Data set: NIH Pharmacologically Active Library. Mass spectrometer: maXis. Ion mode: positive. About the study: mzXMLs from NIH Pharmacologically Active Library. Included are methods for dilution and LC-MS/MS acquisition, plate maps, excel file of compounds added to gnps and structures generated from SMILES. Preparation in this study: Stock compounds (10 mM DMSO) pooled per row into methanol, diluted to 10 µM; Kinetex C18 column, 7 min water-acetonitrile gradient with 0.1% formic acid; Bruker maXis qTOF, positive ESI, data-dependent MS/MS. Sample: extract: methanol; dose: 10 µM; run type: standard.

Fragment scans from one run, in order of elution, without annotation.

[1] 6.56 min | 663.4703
{"ions": [[135.003, 75], [175.152, 71], [176.059, 69], [219.159, 85], [230.118, 100], [246.929, 65], [280.836, 92], [281.143, 65], [333.174, 75], [368.389, 83], [379.128, 98], [384.143, 83], [419.784, 71], [469.069, 88], [496.271, 83], [580.698, 73], [590.422, 90], [643.321, 71]]}

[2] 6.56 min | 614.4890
{"ions": [[86.887, 38], [134.091, 100], [181.979, 41], [215.883, 36], [219.103, 52], [233.214, 39], [264.194, 44], [281.203, 43], [285.273, 39], [358.057, 38], [368.370, 45], [369.241, 35], [376.254, 48], [415.261, 38], [479.323, 35], [506.469, 41], [569.425, 44], [612.458, 36]]}

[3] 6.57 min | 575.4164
{"ions": [[108.086, 2], [123.115, 3], [175.125, 3], [203.906, 3], [209.132, 2], [227.922, 2], [318.279, 2], [370.427, 2], [390.834, 2], [393.199, 2], [443.122, 2], [450.248, 3], [492.445, 2], [514.030, 3], [572.973, 2], [573.397, 3], [573.631, 3], [575.412, 100]]}

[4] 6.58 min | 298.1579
{"ions": [[63.000, 23], [92.023, 24], [105.077, 26], [108.050, 44], [119.086, 24], [134.899, 29], [136.053, 39], [143.075, 22], [148.093, 26], [163.001, 22], [184.084, 28], [199.059, 36], [200.075, 24], [212.139, 23], [239.098, 35], [240.102, 23], [242.090, 100], [298.155, 46]]}

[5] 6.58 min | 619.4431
{"ions": [[85.056, 9], [120.987, 9], [133.090, 14], [167.105, 11], [224.909, 9], [239.763, 9], [264.847, 9], [269.218, 9], [276.070, 9], [288.918, 11], [325.818, 10], [357.187, 11], [361.193, 9], [368.847, 9], [388.732, 12], [593.166, 11], [614.869, 9], [619.440, 100]]}

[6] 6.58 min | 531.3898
{"ions": [[125.064, 4], [184.890, 6], [216.184, 6], [251.185, 5], [257.092, 4], [290.917, 5], [309.212, 5], [349.182, 4], [395.851, 4], [421.911, 4], [428.246, 5], [440.833, 4], [444.179, 4], [460.979, 4], [484.404, 4], [514.784, 4], [528.507, 4], [531.383, 100]]}

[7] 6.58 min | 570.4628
{"ions": [[107.966, 54], [119.077, 54], [133.088, 46], [134.089, 57], [194.941, 60], [230.033, 66], [267.035, 51], [274.884, 66], [283.266, 46], [309.201, 51], [310.203, 46], [311.301, 90], [329.168, 46], [368.354, 100], [385.177, 66], [393.720, 59], [475.566, 49], [482.107, 48]]}

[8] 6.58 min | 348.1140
{"ions": [[105.072, 38], [107.050, 35], [113.080, 40], [141.031, 33], [148.089, 35], [151.115, 44], [154.063, 31], [157.096, 32], [191.089, 38], [251.134, 34], [284.097, 38], [300.052, 40], [301.097, 38], [330.098, 100], [331.096, 71], [331.201, 34], [332.093, 35], [334.097, 41]]}

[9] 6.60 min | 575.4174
{"ions": [[87.089, 55], [162.128, 100], [184.944, 82], [203.055, 70], [246.847, 64], [257.179, 62], [307.021, 52], [325.179, 62], [348.172, 59], [386.178, 67], [391.252, 68], [440.361, 52], [440.871, 85], [485.052, 76], [492.966, 64], [525.309, 76], [561.266, 76], [571.887, 56]]}

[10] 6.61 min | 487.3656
{"ions": [[121.070, 8], [136.108, 6], [158.088, 7], [171.116, 6], [184.781, 5], [188.110, 7], [209.117, 6], [233.086, 6], [237.881, 7], [263.880, 7], [305.158, 7], [329.247, 6], [404.135, 5], [423.285, 8], [455.559, 8], [457.473, 6], [485.381, 7], [487.360, 100]]}

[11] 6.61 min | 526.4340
{"ions": [[133.081, 75], [196.925, 79], [208.229, 70], [229.152, 98], [239.153, 83], [248.247, 100], [248.969, 98], [250.173, 57], [265.979, 66], [283.109, 60], [311.227, 83], [328.778, 70], [389.203, 79], [389.313, 68], [410.155, 68], [425.167, 64], [482.395, 87], [498.585, 60]]}

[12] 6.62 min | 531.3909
{"ions": [[102.092, 8], [170.193, 6], [174.975, 6], [228.195, 7], [236.832, 6], [296.851, 8], [301.139, 7], [349.183, 12], [354.105, 6], [354.248, 6], [485.272, 6], [487.172, 6], [493.386, 7], [502.615, 8], [509.856, 7], [524.375, 6], [526.775, 6], [531.385, 100]]}

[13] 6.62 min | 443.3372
{"ions": [[89.029, 15], [182.976, 18], [217.961, 13], [226.233, 15], [260.245, 14], [261.142, 15], [269.134, 13], [272.144, 20], [293.994, 18], [310.147, 10], [324.243, 16], [344.139, 10], [373.341, 15], [378.167, 17], [406.812, 13], [411.934, 12], [429.751, 17], [443.334, 100]]}

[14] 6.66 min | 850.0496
{"ions": [[107.970, 29], [184.890, 29], [263.938, 26], [282.915, 29], [299.267, 34], [339.929, 25], [376.180, 31], [397.302, 32], [424.306, 27], [451.973, 27], [465.159, 28], [471.975, 29], [513.079, 25], [518.082, 31], [539.375, 36], [675.997, 44], [808.002, 100], [808.072, 29]]}

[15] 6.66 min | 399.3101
{"ions": [[99.041, 28], [134.999, 27], [149.084, 25], [160.107, 19], [161.068, 23], [161.126, 19], [202.123, 25], [213.062, 18], [217.119, 26], [228.036, 18], [244.079, 18], [311.302, 22], [324.814, 21], [328.818, 20], [384.280, 18], [386.851, 19], [387.925, 22], [399.307, 100]]}

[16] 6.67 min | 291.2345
{"ions": [[96.049, 9], [107.067, 19], [114.089, 8], [116.062, 10], [123.034, 10], [133.102, 10], [134.913, 12], [140.115, 10], [142.061, 14], [147.074, 10], [151.052, 9], [158.089, 9], [161.063, 12], [161.094, 9], [171.085, 10], [179.106, 100], [180.109, 17], [180.890, 9]]}

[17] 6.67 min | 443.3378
{"ions": [[107.077, 8], [135.117, 11], [162.973, 8], [165.094, 9], [173.030, 9], [173.132, 8], [178.112, 10], [191.087, 9], [252.123, 8], [255.216, 9], [315.183, 9], [341.321, 8], [348.755, 10], [397.243, 8], [398.946, 11], [400.713, 11], [439.085, 11], [443.336, 100]]}

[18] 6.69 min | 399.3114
{"ions": [[123.111, 8], [141.139, 7], [143.037, 10], [167.130, 7], [184.895, 10], [192.979, 8], [196.007, 7], [213.134, 7], [232.846, 8], [242.158, 7], [245.078, 8], [257.061, 7], [257.230, 7], [271.745, 9], [286.147, 7], [358.761, 8], [384.092, 9], [399.306, 100]]}

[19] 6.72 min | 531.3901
{"ions": [[95.008, 25], [116.026, 21], [143.018, 25], [187.072, 23], [241.201, 24], [309.149, 21], [325.039, 17], [329.211, 17], [337.101, 25], [403.259, 25], [416.272, 18], [433.924, 21], [433.957, 17], [474.936, 18], [482.308, 19], [491.332, 18], [529.426, 22], [531.387, 100]]}

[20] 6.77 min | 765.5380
{"ions": [[151.973, 100], [157.131, 63], [179.013, 65], [184.890, 68], [209.158, 60], [267.154, 77], [268.168, 63], [285.175, 60], [287.145, 72], [288.915, 98], [307.213, 86], [344.871, 67], [347.207, 89], [438.284, 77], [488.024, 60], [535.379, 68], [570.251, 100], [577.608, 67]]}

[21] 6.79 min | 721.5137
{"ions": [[184.878, 74], [227.153, 64], [232.093, 78], [285.125, 66], [288.198, 81], [291.182, 64], [334.275, 100], [345.207, 93], [369.218, 62], [395.483, 66], [449.218, 88], [495.208, 66], [495.248, 78], [496.276, 88], [525.350, 76], [597.687, 64], [633.259, 74], [711.824, 76]]}

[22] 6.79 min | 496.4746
{"ions": [[102.088, 22], [184.173, 25], [203.176, 29], [231.042, 27], [243.168, 21], [247.169, 22], [247.198, 22], [312.264, 26], [339.327, 100], [339.363, 23], [340.326, 37], [356.352, 23], [372.257, 22], [396.388, 95], [413.389, 22], [451.308, 28], [477.281, 32], [494.319, 29]]}

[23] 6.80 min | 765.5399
{"ions": [[177.995, 23], [213.003, 20], [259.155, 19], [309.072, 28], [345.192, 25], [355.263, 20], [357.157, 22], [359.270, 20], [360.750, 22], [368.350, 25], [370.262, 30], [422.872, 26], [449.285, 20], [465.137, 21], [490.163, 26], [664.292, 22], [704.520, 20], [765.531, 100]]}

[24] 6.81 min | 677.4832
{"ions": [[139.073, 7], [206.129, 7], [216.029, 6], [224.930, 7], [334.814, 9], [337.189, 7], [360.142, 7], [382.767, 6], [486.684, 7], [511.269, 7], [525.081, 8], [622.721, 7], [630.033, 7], [638.519, 6], [673.397, 6], [674.374, 7], [675.770, 6], [677.482, 100]]}

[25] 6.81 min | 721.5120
{"ions": [[186.126, 6], [337.076, 6], [367.850, 6], [368.346, 5], [401.171, 6], [414.349, 7], [438.242, 6], [449.830, 8], [455.283, 5], [491.001, 8], [519.087, 5], [541.790, 5], [559.772, 5], [561.605, 5], [662.472, 7], [675.372, 6], [685.480, 7], [721.508, 100]]}

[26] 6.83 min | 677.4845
{"ions": [[95.926, 4], [115.959, 4], [175.062, 5], [293.206, 4], [377.463, 5], [383.172, 6], [439.184, 4], [455.398, 4], [515.299, 4], [517.311, 4], [544.364, 4], [562.799, 4], [596.321, 4], [625.286, 4], [666.474, 4], [667.888, 5], [674.427, 7], [677.476, 100]]}

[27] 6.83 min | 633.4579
{"ions": [[44.955, 7], [156.135, 5], [226.956, 6], [267.113, 5], [287.361, 4], [301.222, 5], [313.193, 5], [319.110, 5], [390.787, 7], [397.266, 6], [437.234, 10], [448.387, 5], [462.219, 5], [471.196, 4], [504.321, 5], [511.885, 6], [522.257, 5], [633.451, 100]]}

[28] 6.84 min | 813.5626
{"ions": [[184.892, 32], [216.928, 30], [276.924, 29], [287.202, 30], [289.067, 33], [310.992, 28], [359.817, 25], [411.328, 26], [445.333, 29], [455.262, 33], [465.395, 26], [479.318, 30], [537.365, 28], [544.717, 28], [702.451, 26], [762.845, 28], [796.987, 30], [813.556, 100]]}

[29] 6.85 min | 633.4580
{"ions": [[117.096, 4], [215.944, 5], [280.986, 5], [310.164, 4], [318.122, 4], [318.858, 4], [328.158, 4], [365.891, 5], [387.242, 5], [437.238, 6], [437.942, 4], [471.140, 5], [540.558, 4], [590.266, 5], [599.372, 5], [601.138, 4], [615.209, 4], [633.452, 100]]}

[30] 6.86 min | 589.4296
{"ions": [[159.106, 5], [161.131, 5], [199.834, 6], [275.260, 5], [284.826, 6], [324.781, 5], [393.200, 10], [399.037, 6], [413.280, 6], [435.401, 5], [453.158, 6], [546.437, 6], [547.387, 5], [563.007, 5], [575.095, 6], [587.380, 6], [587.417, 8], [589.426, 100]]}

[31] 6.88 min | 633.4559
{"ions": [[112.041, 15], [115.093, 16], [135.005, 19], [237.967, 17], [294.947, 20], [302.910, 14], [365.191, 13], [385.854, 16], [396.303, 21], [409.180, 18], [412.225, 14], [437.235, 17], [492.268, 16], [503.302, 15], [510.431, 17], [595.675, 16], [620.339, 13], [633.456, 100]]}

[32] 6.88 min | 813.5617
{"ions": [[118.897, 77], [182.089, 68], [202.995, 72], [229.122, 91], [289.155, 94], [353.267, 79], [385.092, 77], [405.817, 70], [408.182, 100], [470.298, 83], [480.086, 94], [571.559, 72], [574.022, 81], [720.287, 87], [744.432, 77], [760.450, 91], [810.557, 74], [810.977, 77]]}

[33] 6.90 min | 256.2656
{"ions": [[102.091, 28], [116.101, 23], [128.067, 23], [132.078, 22], [144.079, 24], [161.088, 26], [167.929, 24], [168.086, 25], [171.103, 36], [172.107, 27], [192.874, 29], [196.205, 26], [214.112, 26], [231.073, 23], [238.148, 25], [242.179, 22], [249.786, 25], [256.262, 100]]}

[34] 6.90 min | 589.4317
{"ions": [[161.131, 11], [177.059, 10], [246.154, 13], [281.046, 9], [282.279, 12], [287.172, 9], [301.146, 9], [337.094, 8], [383.246, 9], [471.395, 9], [486.443, 9], [504.048, 8], [512.268, 8], [523.407, 11], [548.757, 9], [582.344, 12], [587.046, 11], [589.424, 100]]}

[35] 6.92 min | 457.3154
{"ions": [[105.920, 68], [110.109, 75], [111.080, 85], [147.115, 70], [149.133, 83], [150.162, 68], [158.096, 72], [161.128, 65], [164.139, 68], [175.146, 90], [188.072, 67], [189.155, 68], [227.069, 68], [232.752, 100], [309.215, 75], [355.177, 67], [411.386, 73], [416.792, 100]]}

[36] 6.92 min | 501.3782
{"ions": [[48.912, 7], [105.068, 6], [142.063, 7], [154.996, 6], [195.102, 6], [201.156, 6], [209.140, 7], [285.935, 6], [305.160, 8], [309.201, 6], [346.232, 6], [380.147, 7], [396.925, 7], [398.394, 7], [456.239, 5], [493.240, 7], [499.394, 7], [501.372, 100]]}

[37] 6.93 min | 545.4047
{"ions": [[96.086, 6], [97.105, 5], [135.112, 9], [201.057, 6], [213.943, 6], [215.100, 5], [217.163, 7], [221.188, 6], [229.146, 6], [267.985, 7], [349.164, 5], [350.903, 6], [372.725, 5], [437.193, 5], [505.349, 7], [507.172, 5], [523.728, 5], [545.402, 100]]}

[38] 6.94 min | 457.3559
{"ions": [[107.087, 95], [109.065, 90], [123.122, 83], [127.896, 69], [129.988, 75], [133.100, 76], [163.152, 71], [185.095, 88], [199.123, 100], [201.066, 69], [205.184, 71], [227.068, 76], [246.163, 76], [249.104, 78], [255.074, 92], [313.137, 69], [313.211, 78], [315.116, 75]]}

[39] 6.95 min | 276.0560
{"ions": [[90.906, 36], [95.051, 36], [114.013, 33], [115.016, 36], [118.056, 34], [130.066, 40], [149.016, 33], [154.018, 100], [160.994, 41], [186.128, 36], [196.967, 29], [212.017, 40], [226.874, 28], [233.101, 28], [258.086, 33], [262.072, 32], [274.175, 27], [274.215, 36]]}

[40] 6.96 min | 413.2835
{"ions": [[91.056, 89], [107.087, 100], [111.088, 72], [140.146, 72], [149.145, 75], [213.175, 77], [217.104, 91], [240.167, 74], [265.093, 74], [271.224, 100], [293.169, 92], [301.132, 75], [337.003, 83], [340.229, 81], [365.225, 79], [386.197, 75], [390.181, 75], [396.251, 79]]}

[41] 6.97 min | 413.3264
{"ions": [[109.102, 65], [205.963, 98], [214.021, 100], [217.119, 75], [218.073, 61], [238.169, 59], [250.750, 63], [295.176, 84], [313.176, 63], [327.048, 94], [341.685, 55], [354.210, 84], [390.461, 57], [394.285, 65], [397.465, 67], [409.860, 59], [410.364, 51], [411.235, 53]]}

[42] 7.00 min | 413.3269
{"ions": [[129.051, 68], [144.008, 94], [157.204, 70], [158.081, 72], [159.031, 70], [163.140, 76], [168.908, 82], [214.155, 100], [219.174, 74], [226.173, 82], [229.125, 70], [300.200, 82], [349.931, 90], [369.226, 68], [376.122, 86], [379.147, 84], [380.163, 76], [396.414, 76]]}

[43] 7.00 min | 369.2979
{"ions": [[125.131, 30], [129.005, 28], [133.061, 16], [140.070, 19], [149.130, 30], [159.113, 16], [162.909, 24], [174.092, 21], [204.925, 17], [212.255, 17], [228.150, 24], [259.158, 23], [284.288, 17], [299.108, 24], [317.136, 18], [324.154, 23], [367.152, 13], [369.299, 100]]}

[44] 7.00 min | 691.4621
{"ions": [[131.132, 16], [141.085, 18], [149.096, 18], [217.914, 13], [249.113, 18], [277.139, 18], [283.159, 14], [301.139, 12], [311.294, 12], [349.064, 13], [371.163, 16], [391.815, 13], [446.165, 16], [451.465, 14], [553.494, 22], [647.492, 13], [688.441, 18], [691.466, 100]]}

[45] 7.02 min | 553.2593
{"ions": [[109.100, 17], [117.959, 31], [119.954, 19], [174.126, 21], [187.039, 19], [305.103, 19], [324.175, 21], [327.167, 17], [333.196, 19], [343.254, 19], [405.159, 18], [419.179, 24], [451.253, 26], [465.240, 18], [480.203, 21], [550.614, 22], [551.367, 28], [553.259, 100]]}

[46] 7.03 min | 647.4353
{"ions": [[130.084, 12], [232.946, 12], [276.851, 11], [279.836, 11], [282.275, 12], [287.155, 14], [319.266, 14], [340.156, 16], [361.227, 17], [392.323, 11], [425.746, 11], [429.780, 11], [434.654, 12], [451.655, 11], [498.296, 11], [571.364, 11], [633.835, 11], [647.431, 100]]}

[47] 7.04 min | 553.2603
{"ions": [[107.968, 16], [115.964, 25], [142.935, 18], [179.106, 18], [183.946, 17], [186.015, 17], [218.853, 16], [272.156, 16], [360.890, 16], [419.183, 29], [451.271, 16], [452.231, 16], [454.447, 17], [494.239, 18], [532.344, 16], [551.339, 25], [551.427, 19], [553.256, 100]]}

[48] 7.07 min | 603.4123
{"ions": [[97.905, 20], [101.063, 19], [199.011, 19], [205.159, 19], [208.945, 18], [255.916, 22], [293.152, 20], [373.795, 21], [434.845, 17], [451.448, 19], [455.334, 16], [483.362, 24], [528.334, 17], [565.301, 18], [599.865, 15], [600.387, 18], [601.280, 20], [603.404, 100]]}

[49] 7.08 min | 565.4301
{"ions": [[93.939, 30], [135.077, 28], [175.160, 31], [184.884, 36], [252.961, 37], [259.123, 33], [269.830, 33], [275.155, 30], [310.224, 29], [369.964, 29], [405.753, 32], [407.282, 29], [422.925, 47], [468.022, 33], [525.414, 29], [550.427, 33], [562.460, 33], [563.374, 100]]}

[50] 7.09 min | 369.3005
{"ions": [[121.099, 31], [124.105, 27], [151.017, 37], [167.872, 37], [175.147, 27], [187.132, 32], [202.103, 27], [207.171, 33], [218.179, 31], [220.797, 27], [222.118, 34], [225.041, 34], [227.103, 39], [277.249, 32], [280.169, 33], [317.254, 32], [322.265, 40], [369.295, 100]]}

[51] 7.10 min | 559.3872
{"ions": [[109.105, 12], [152.961, 16], [163.138, 16], [177.165, 19], [189.095, 14], [225.145, 13], [241.189, 16], [292.039, 14], [296.217, 15], [321.176, 13], [349.704, 15], [389.207, 13], [409.329, 16], [432.263, 15], [442.415, 14], [513.372, 16], [557.369, 13], [559.383, 100]]}

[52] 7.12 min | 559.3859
{"ions": [[145.898, 100], [148.123, 63], [158.958, 66], [159.083, 87], [166.927, 53], [251.046, 65], [263.188, 63], [287.226, 66], [329.222, 65], [350.199, 69], [381.095, 63], [403.803, 68], [413.859, 69], [480.200, 81], [517.357, 65], [520.222, 71], [539.453, 60], [557.447, 66]]}

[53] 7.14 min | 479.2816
{"ions": [[76.956, 61], [161.131, 100], [170.999, 50], [196.043, 76], [202.106, 64], [211.108, 58], [211.143, 49], [243.134, 55], [309.142, 62], [359.368, 61], [363.770, 61], [381.184, 62], [421.756, 51], [422.267, 63], [429.727, 50], [437.002, 67], [455.432, 68], [477.314, 55]]}

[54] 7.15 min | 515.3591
{"ions": [[149.131, 29], [153.040, 27], [161.027, 22], [161.091, 22], [161.133, 21], [163.153, 34], [173.130, 21], [184.890, 24], [208.143, 23], [247.179, 22], [282.951, 21], [359.376, 24], [383.166, 27], [458.943, 25], [474.300, 25], [493.364, 21], [497.275, 23], [515.355, 100]]}

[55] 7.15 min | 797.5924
{"ions": [[134.121, 23], [217.052, 24], [280.830, 25], [320.709, 25], [331.248, 23], [376.327, 22], [413.264, 25], [470.398, 23], [482.754, 24], [483.406, 28], [523.387, 23], [526.255, 23], [552.367, 25], [634.663, 29], [781.522, 22], [784.758, 28], [795.538, 37], [797.589, 100]]}

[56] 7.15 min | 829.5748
{"ions": [[133.077, 24], [187.067, 22], [243.141, 23], [335.255, 22], [359.855, 31], [361.310, 23], [377.320, 32], [433.833, 28], [480.374, 22], [533.433, 23], [555.304, 22], [575.181, 24], [687.440, 26], [754.508, 34], [755.500, 100], [756.501, 30], [760.434, 24], [776.511, 23]]}

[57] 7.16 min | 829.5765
{"ions": [[171.101, 51], [194.103, 48], [203.072, 57], [272.195, 42], [291.951, 44], [365.929, 52], [392.816, 44], [408.234, 44], [417.406, 46], [427.403, 52], [514.703, 46], [688.444, 44], [717.441, 56], [717.481, 51], [755.496, 100], [757.482, 72], [772.499, 53], [783.587, 43]]}

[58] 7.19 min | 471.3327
{"ions": [[123.115, 27], [145.096, 40], [171.103, 27], [181.072, 28], [212.951, 29], [222.133, 27], [225.100, 33], [245.792, 29], [297.262, 29], [351.160, 27], [354.214, 31], [429.297, 35], [453.400, 27], [453.438, 30], [468.806, 30], [469.332, 52], [469.366, 62], [471.329, 100]]}

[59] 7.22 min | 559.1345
{"ions": [[133.095, 37], [161.032, 39], [219.203, 26], [220.206, 26], [245.071, 30], [249.126, 26], [279.138, 26], [283.065, 28], [300.076, 25], [301.229, 28], [303.818, 26], [361.231, 28], [425.758, 28], [450.442, 41], [519.396, 35], [556.336, 31], [556.394, 41], [559.138, 100]]}

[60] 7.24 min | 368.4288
{"ions": [[147.115, 9], [148.123, 10], [177.947, 11], [202.140, 9], [222.127, 9], [225.139, 10], [229.062, 8], [229.240, 13], [250.977, 13], [264.142, 9], [266.015, 8], [266.200, 9], [266.996, 9], [268.974, 10], [281.046, 8], [281.153, 9], [299.046, 8], [368.424, 100]]}

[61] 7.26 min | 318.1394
{"ions": [[46.002, 9], [106.056, 9], [114.013, 37], [115.055, 10], [116.006, 13], [117.078, 9], [120.082, 12], [123.078, 9], [133.101, 27], [135.107, 12], [141.023, 100], [141.987, 9], [142.026, 23], [143.018, 35], [161.097, 29], [178.122, 13], [211.030, 9], [211.140, 9]]}

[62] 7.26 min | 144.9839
{"ions": [[103.958, 43], [105.956, 55], [121.961, 82], [123.963, 100], [132.072, 48]]}

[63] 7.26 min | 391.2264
{"ions": [[137.102, 66], [137.127, 44], [149.027, 100], [174.095, 54], [177.170, 40], [193.098, 49], [218.191, 38], [223.170, 74], [240.174, 49], [240.751, 37], [241.193, 49], [262.156, 58], [308.240, 36], [315.282, 38], [336.080, 44], [371.260, 39], [388.191, 48], [389.246, 57]]}

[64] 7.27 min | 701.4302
{"ions": [[119.088, 38], [177.104, 40], [187.068, 31], [226.947, 32], [258.758, 37], [283.263, 28], [309.135, 28], [321.073, 31], [359.037, 27], [370.972, 32], [466.229, 33], [490.213, 30], [589.299, 73], [645.364, 100], [646.364, 82], [657.429, 46], [659.276, 28], [701.428, 59]]}

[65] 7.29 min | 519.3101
{"ions": [[177.133, 23], [186.085, 19], [195.127, 22], [201.967, 21], [204.185, 22], [247.170, 20], [272.967, 19], [284.037, 26], [340.939, 18], [388.301, 22], [413.252, 23], [419.360, 21], [439.731, 21], [476.213, 19], [517.335, 18], [517.376, 22], [517.428, 21], [519.309, 100]]}

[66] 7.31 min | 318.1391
{"ions": [[78.979, 7], [105.075, 15], [114.010, 47], [116.008, 18], [117.154, 7], [123.870, 8], [133.101, 24], [134.100, 7], [135.104, 8], [141.022, 100], [142.027, 34], [143.019, 51], [144.022, 13], [148.075, 7], [150.123, 7], [160.125, 8], [161.095, 43], [178.123, 16]]}

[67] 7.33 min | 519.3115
{"ions": [[91.090, 12], [109.098, 12], [111.114, 13], [149.135, 12], [184.898, 12], [191.188, 15], [243.132, 36], [265.894, 12], [385.150, 14], [389.301, 13], [409.453, 12], [430.114, 16], [438.309, 13], [462.330, 16], [479.273, 15], [516.392, 29], [517.374, 31], [519.306, 100]]}

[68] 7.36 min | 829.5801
{"ions": [[74.879, 18], [171.090, 18], [175.073, 19], [374.306, 20], [496.339, 19], [507.244, 20], [688.435, 20], [699.435, 27], [716.433, 23], [717.435, 20], [718.448, 29], [754.499, 33], [755.503, 100], [756.503, 36], [756.512, 58], [757.509, 34], [758.509, 36], [829.572, 31]]}

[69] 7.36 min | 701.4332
{"ions": [[122.119, 45], [155.978, 47], [164.156, 52], [193.923, 49], [229.162, 54], [254.089, 46], [366.218, 45], [395.111, 48], [417.369, 49], [558.201, 45], [589.295, 55], [616.357, 45], [645.355, 89], [646.371, 51], [647.407, 45], [682.924, 45], [684.902, 53], [699.451, 100]]}

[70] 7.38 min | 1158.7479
{"ions": [[496.294, 100], [497.296, 37], [498.297, 9], [685.434, 72], [686.440, 42], [687.443, 10]]}

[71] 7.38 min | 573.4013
{"ions": [[131.078, 75], [137.016, 98], [174.139, 75], [184.895, 100], [216.147, 75], [221.126, 92], [227.178, 80], [260.731, 86], [293.940, 78], [301.205, 80], [331.201, 96], [362.189, 78], [371.240, 96], [505.108, 90], [508.321, 80], [517.833, 90], [570.397, 86], [571.735, 75]]}

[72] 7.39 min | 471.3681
{"ions": [[101.863, 11], [127.993, 11], [135.121, 12], [147.116, 15], [203.137, 11], [242.111, 15], [245.146, 14], [250.003, 12], [250.064, 87], [306.124, 87], [307.122, 11], [350.706, 11], [361.391, 15], [362.067, 13], [362.186, 100], [363.186, 17], [403.239, 11], [471.366, 35]]}

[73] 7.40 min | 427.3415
{"ions": [[126.972, 49], [136.120, 67], [144.122, 54], [148.102, 60], [157.089, 51], [172.988, 50], [184.887, 45], [185.117, 54], [219.212, 59], [239.147, 52], [252.085, 51], [265.181, 57], [338.360, 48], [355.125, 61], [407.286, 60], [424.307, 59], [425.286, 60], [425.393, 100]]}

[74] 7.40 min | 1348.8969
{"ions": [[685.434, 100], [686.436, 45], [687.441, 14]]}
